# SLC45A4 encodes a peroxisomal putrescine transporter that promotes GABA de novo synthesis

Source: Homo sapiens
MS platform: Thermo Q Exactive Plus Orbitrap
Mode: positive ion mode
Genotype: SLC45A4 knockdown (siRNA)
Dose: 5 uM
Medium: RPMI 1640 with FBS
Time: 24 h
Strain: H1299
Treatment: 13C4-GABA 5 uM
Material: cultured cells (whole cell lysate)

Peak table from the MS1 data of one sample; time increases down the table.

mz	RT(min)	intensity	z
387.951	0.11	3.9e4	-
463.937	0.11	3.4e4	-
265.955	0.12	2.8e5	-
147.959	0.12	3.7e4	-
281.929	0.12	3.4e4	-
213.930	0.12	3.3e4	-
184.003	0.12	1.6e5	-
347.958	0.12	1.2e5	-
189.969	0.12	9.9e4	-
192.944	0.12	3.8e4	-
268.930	0.12	3.6e4	-
107.967	0.13	2.4e5	-
224.979	0.13	1.9e5	-
225.029	0.13	9.7e4	-
423.944	0.13	7.3e4	-
305.948	0.14	9.3e4	-
382.968	0.14	5.1e4	-
341.941	0.15	4.3e4	-
167.013	0.15	3.1e4	-
99.092	0.18	5.9e4	-
103.087	0.18	3.3e4	-
172.133	0.21	3.4e4	-
542.965	0.22	3.7e4	-
182.009	0.24	3.3e4	-
229.235	0.24	3.1e4	-
296.918	0.25	3.4e4	-
340.020	0.26	3.4e4	-
257.135	0.27	3.1e4	-
381.109	0.29	3.2e4	-
247.968	0.31	3.1e4	-
132.065	0.31	3.1e4	-
195.031	0.32	3.3e4	-
295.158	0.34	3.4e4	-
296.206	0.34	3.3e4	-
303.977	0.35	3.1e4	-
209.153	0.35	3.1e4	-
136.940	0.36	3.4e4	-
296.927	0.36	3.2e4	-
244.263	0.37	3.2e4	-
200.946	0.39	3.7e4	-
289.916	0.39	4.1e4	-
258.169	0.39	3.1e4	-
192.944	0.40	3.2e4	-
274.273	0.40	3.2e4	-
315.177	0.41	3.4e4	-
215.157	0.42	3.4e4	-
505.947	0.42	4.7e4	-
253.923	0.44	3.5e4	-
140.999	0.44	3.4e4	-
220.970	0.45	3.5e4	-
281.929	0.45	3.2e4	-
270.278	0.45	3.1e4	-
296.927	0.46	3.4e4	-
132.065	0.48	3.1e4	-
381.934	0.48	3.1e4	-
115.075	0.49	3.1e4	-
387.951	0.52	3.5e4	-
463.937	0.52	3.1e4	-
277.083	0.53	4.0e4	-
266.005	0.54	3.5e4	-
392.906	0.54	3.1e4	-
167.169	0.54	3.6e4	-
316.226	0.54	3.4e4	-
165.091	0.56	3.6e4	-
526.934	0.57	4.2e4	-
185.080	0.57	3.6e4	-
140.999	0.57	3.1e4	-
205.993	0.58	4.0e4	-
303.977	0.58	3.1e4	-
225.109	0.59	3.1e4	-
169.133	0.59	3.5e4	-
466.979	0.60	3.4e4	-
429.961	0.61	6.7e4	-
97.076	0.61	3.2e4	-
381.934	0.61	3.1e4	-
209.153	0.62	3.1e4	-
238.165	0.62	3.1e4	-
120.056	0.64	3.3e4	-
296.927	0.65	3.7e4	-
243.083	0.65	3.3e4	-
267.195	0.65	3.2e4	-
145.133	0.66	3.3e4	-
195.044	0.68	3.6e4	-
138.091	0.68	3.1e4	-
213.930	0.69	3.6e4	-
242.961	0.69	3.4e4	-
392.905	0.69	3.2e4	-
380.997	0.69	3.5e4	-
172.112	0.69	3.1e4	-
110.060	0.70	3.8e4	-
466.979	0.70	3.3e4	-
225.109	0.72	3.1e4	-
230.247	0.72	3.6e4	-
465.206	0.75	4.3e4	-
261.130	0.77	4.9e4	-
167.055	0.78	3.3e4	-
152.100	0.79	3.1e4	-
185.080	0.79	3.1e4	-
229.962	0.80	5.5e4	-
97.076	0.82	3.2e4	-
